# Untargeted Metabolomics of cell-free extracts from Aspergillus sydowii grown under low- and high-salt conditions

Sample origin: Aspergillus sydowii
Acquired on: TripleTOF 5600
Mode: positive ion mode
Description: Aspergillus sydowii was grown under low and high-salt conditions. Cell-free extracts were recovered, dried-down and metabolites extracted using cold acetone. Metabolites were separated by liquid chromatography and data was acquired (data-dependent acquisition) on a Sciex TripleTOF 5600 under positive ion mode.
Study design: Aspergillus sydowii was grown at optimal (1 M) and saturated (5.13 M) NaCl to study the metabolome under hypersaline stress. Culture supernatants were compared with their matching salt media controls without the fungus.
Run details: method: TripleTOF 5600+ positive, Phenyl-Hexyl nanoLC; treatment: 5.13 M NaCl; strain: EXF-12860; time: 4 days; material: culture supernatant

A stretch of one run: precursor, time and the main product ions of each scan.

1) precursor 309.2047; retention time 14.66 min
{291.1991, 100}
{268.0405, 81}
{221.1508, 76}
{183.1100, 74}
{273.1791, 71}
{178.1170, 56}
{291.1841, 47}
{230.9928, 42}
{251.1646, 39}
{202.1119, 32}

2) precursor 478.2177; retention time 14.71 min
{478.2189, 100}
{120.0557, 40}
{123.1164, 11}
{133.0876, 7}
{89.0567, 6}
{461.2124, 5}
{239.1672, 4}
{145.0407, 4}
{419.2302, 4}
{285.1823, 3}

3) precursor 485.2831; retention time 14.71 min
{485.2811, 100}
{385.1913, 17}
{481.2568, 6}
{393.1353, 6}
{89.0618, 5}
{395.2758, 5}
{393.2122, 4}
{202.1093, 3}
{305.1559, 3}
{133.0818, 3}

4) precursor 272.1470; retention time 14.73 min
{140.1060, 100}
{227.0329, 21}
{255.1601, 13}
{231.0320, 10}
{254.0950, 7}
{254.1750, 5}
{128.9634, 4}
{184.0519, 3}
{182.0388, 3}
{230.2551, 3}

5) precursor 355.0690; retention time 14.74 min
{355.0686, 100}
{266.9972, 34}
{73.0490, 6}
{202.1012, 5}
{281.0397, 4}
{250.9668, 4}
{327.1543, 3}
{281.0613, 3}
{335.0999, 3}
{319.2246, 2}

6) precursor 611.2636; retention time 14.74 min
{376.1896, 100}
{235.1017, 12}
{263.1092, 12}
{86.0983, 12}
{215.1035, 6}
{498.1953, 5}
{282.0485, 3}
{376.6742, 3}
{349.1776, 2}
{274.1422, 2}

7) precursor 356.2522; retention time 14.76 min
{172.1330, 100}
{202.1044, 22}
{267.9987, 19}
{157.1335, 14}
{216.1252, 12}
{267.0093, 9}
{282.0557, 8}
{328.2220, 7}
{124.1173, 7}
{293.2168, 6}

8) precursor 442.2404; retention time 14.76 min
{442.2377, 100}
{228.1190, 55}
{216.1225, 32}
{171.0658, 5}
{298.1982, 4}
{123.1172, 4}
{419.1565, 3}
{188.0870, 3}
{159.0626, 3}
{254.1312, 2}

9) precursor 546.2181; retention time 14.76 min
{413.1492, 100}
{546.2207, 22}
{387.1655, 14}
{316.1578, 9}
{430.1899, 5}
{430.1567, 5}
{528.2260, 4}
{201.0934, 4}
{213.0557, 4}
{183.0890, 3}

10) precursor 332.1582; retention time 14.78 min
{142.1218, 100}
{174.1481, 53}
{232.1169, 53}
{159.0637, 25}
{192.0833, 10}
{170.1022, 9}
{314.1499, 8}
{100.0770, 5}
{115.0385, 5}
{157.1458, 3}

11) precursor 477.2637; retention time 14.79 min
{261.1583, 100}
{441.2339, 35}
{221.1396, 31}
{219.1252, 30}
{460.2667, 25}
{460.2289, 23}
{296.2100, 22}
{403.2001, 21}
{177.1111, 20}
{299.0981, 18}

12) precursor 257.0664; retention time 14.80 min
{212.0346, 100}
{145.1189, 49}
{239.1259, 38}
{221.1489, 35}
{239.1632, 34}
{221.1177, 31}
{155.1069, 29}
{239.1797, 25}
{175.1549, 22}
{203.1086, 19}

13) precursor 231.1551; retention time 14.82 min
{213.1474, 100}
{139.1086, 18}
{185.1526, 15}
{121.1008, 11}
{167.1032, 7}
{185.1140, 6}
{149.0957, 6}
{143.1419, 5}
{143.9556, 4}
{129.0565, 4}

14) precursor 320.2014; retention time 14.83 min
{262.1603, 100}
{261.1578, 36}
{229.0549, 8}
{274.0829, 7}
{217.1360, 7}
{120.0795, 5}
{274.2318, 4}
{113.0598, 4}
{216.1385, 3}
{274.1115, 3}

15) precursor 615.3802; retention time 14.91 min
{615.3787, 100}
{401.2625, 15}
{216.1228, 14}
{200.1630, 2}
{314.1943, 1}
{298.2075, 1}
{123.1158, 1}
{242.1317, 1}
{613.4079, 1}
{371.2476, 1}

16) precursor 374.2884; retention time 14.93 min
{374.2877, 100}
{188.1642, 28}
{358.0734, 13}
{270.0001, 7}
{88.0761, 5}
{269.0023, 3}
{357.1805, 3}
{211.1391, 3}
{357.1964, 2}
{202.1008, 2}

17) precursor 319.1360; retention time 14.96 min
{261.1604, 100}
{273.1333, 21}
{319.1346, 10}
{233.1670, 10}
{205.0715, 7}
{216.1414, 4}
{188.1425, 4}
{188.0485, 3}
{120.0807, 3}
{173.0144, 2}

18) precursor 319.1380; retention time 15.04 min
{273.1317, 100}
{188.0452, 22}
{220.1327, 6}
{261.1589, 6}
{160.0488, 6}
{202.1071, 3}
{217.0717, 2}
{255.1287, 2}
{206.0510, 2}
{145.0458, 2}

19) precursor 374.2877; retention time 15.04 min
{374.2868, 100}
{188.1635, 30}
{358.0615, 13}
{260.1846, 10}
{88.0746, 5}
{268.9930, 3}
{356.1431, 3}
{358.0883, 3}
{356.1052, 3}
{269.9858, 2}

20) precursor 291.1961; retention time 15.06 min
{291.1954, 100}
{273.1865, 35}
{245.0987, 10}
{273.0300, 9}
{123.1133, 9}
{255.2337, 8}
{255.1601, 7}
{157.0370, 7}
{255.1805, 7}
{161.0627, 7}

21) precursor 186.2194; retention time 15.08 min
{169.1971, 100}
{85.1029, 86}
{99.1180, 75}
{71.0877, 70}
{57.0720, 70}
{113.1343, 42}
{151.1076, 20}
{83.0874, 11}
{98.9769, 10}
{133.0985, 6}

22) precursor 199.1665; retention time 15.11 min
{111.1167, 100}
{69.0710, 32}
{139.0775, 10}
{140.9598, 8}
{71.0527, 6}
{153.0564, 4}
{123.0081, 4}
{111.0434, 4}
{153.1270, 2}

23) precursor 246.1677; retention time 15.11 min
{200.1612, 100}
{246.1691, 68}
{132.0989, 35}
{86.0973, 22}
{228.1561, 15}
{158.9736, 7}
{157.0318, 4}
{204.1765, 4}
{158.0314, 3}

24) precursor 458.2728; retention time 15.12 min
{458.2717, 100}
{258.1695, 26}
{244.1553, 16}
{216.1250, 14}
{202.1082, 9}
{123.1177, 3}
{218.1345, 3}
{145.0448, 2}
{270.1646, 2}
{201.1108, 1}

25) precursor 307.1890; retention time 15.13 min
{241.1665, 100}
{217.1407, 97}
{219.1568, 66}
{202.1024, 51}
{247.1811, 47}
{265.2005, 44}
{289.1845, 39}
{191.1258, 38}
{302.2048, 32}
{243.1586, 29}

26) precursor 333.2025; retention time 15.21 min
{315.1962, 100}
{287.2003, 97}
{259.2058, 38}
{269.1893, 21}
{303.1947, 12}
{251.1774, 9}
{257.1903, 6}
{198.1333, 4}
{239.1905, 3}
{202.1124, 3}

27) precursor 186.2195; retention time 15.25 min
{186.2218, 100}
{85.1028, 93}
{169.1959, 73}
{99.1180, 71}
{71.0875, 65}
{113.1335, 49}
{57.0731, 49}
{151.1155, 23}
{169.1268, 19}
{133.1027, 16}

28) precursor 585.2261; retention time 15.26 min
{585.2254, 100}
{470.1704, 37}
{355.1708, 34}
{240.1098, 24}
{413.1479, 18}
{510.1893, 17}
{338.1342, 10}
{296.1160, 9}
{510.2139, 8}
{149.0977, 8}

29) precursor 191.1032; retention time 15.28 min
{191.1056, 100}
{173.0969, 51}
{133.0648, 24}
{145.1041, 11}
{121.0617, 11}
{173.0548, 9}
{173.0641, 9}
{117.0708, 7}
{131.0903, 4}
{71.0538, 3}

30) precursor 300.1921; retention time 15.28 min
{284.0477, 100}
{202.1044, 78}
{216.1226, 73}
{300.1913, 57}
{249.1275, 53}
{207.0839, 44}
{282.0439, 37}
{282.1187, 31}
{123.1200, 28}
{143.0940, 23}
